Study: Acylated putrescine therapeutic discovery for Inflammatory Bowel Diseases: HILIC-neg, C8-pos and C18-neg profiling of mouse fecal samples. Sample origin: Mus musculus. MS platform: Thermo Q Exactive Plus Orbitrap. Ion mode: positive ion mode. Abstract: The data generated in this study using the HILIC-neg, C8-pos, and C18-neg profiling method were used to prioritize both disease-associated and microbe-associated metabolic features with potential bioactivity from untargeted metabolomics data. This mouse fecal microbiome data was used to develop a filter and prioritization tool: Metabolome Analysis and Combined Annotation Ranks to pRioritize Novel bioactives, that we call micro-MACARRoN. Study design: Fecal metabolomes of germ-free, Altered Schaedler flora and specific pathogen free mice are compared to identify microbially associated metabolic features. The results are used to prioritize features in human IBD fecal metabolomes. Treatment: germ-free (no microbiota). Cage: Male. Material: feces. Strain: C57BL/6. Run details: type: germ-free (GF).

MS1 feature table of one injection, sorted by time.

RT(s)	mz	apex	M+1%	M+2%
508	702.516	2.0e5	-	-
508	297.223	1.8e5	-	-
508	534.452	1.8e5	-	-
508	806.569	1.1e6	42	-
508	621.715	8.2e5	-	-
508	574.186	8.2e5	47	-
508	632.722	6.7e5	56	-
508	774.913	4.1e5	-	-
508	669.747	2.9e5	-	-
509	621.966	6.0e5	-	-
509	632.470	5.5e5	-	-
509	760.238	5.2e5	-	-
509	808.935	2.8e5	-	-
509	822.943	6.1e5	-	-
509	512.504	2.3e5	41	-
509	823.611	2.0e5	-	-
509	395.367	3.6e5	-	-
509	622.217	3.1e5	-	-
509	808.577	1.8e5	-	-
510	574.937	2.4e5	-	-
510	885.981	2.1e5	-	-
510	515.413	4.2e5	34	-
510	680.001	2.3e5	-	-
510	532.440	1.1e6	-	-
510	537.395	9.1e5	34	13
510	546.455	3.1e5	41	-
511	610.709	5.8e5	-	-
511	669.245	3.8e5	-	-
511	865.529	4.6e5	45	-
511	398.762	3.3e5	49	-
511	533.442	3.3e5	-	-
511	666.640	3.1e5	-	-
511	854.575	2.6e5	-	-
511	796.526	2.1e5	39	-
511	577.427	1.8e5	-	-
511	716.523	9.2e5	51	11
511	848.539	7.2e5	51	-
511	610.458	5.0e5	102	-
511	807.932	4.6e5	148	-
511	696.650	4.2e5	53	-
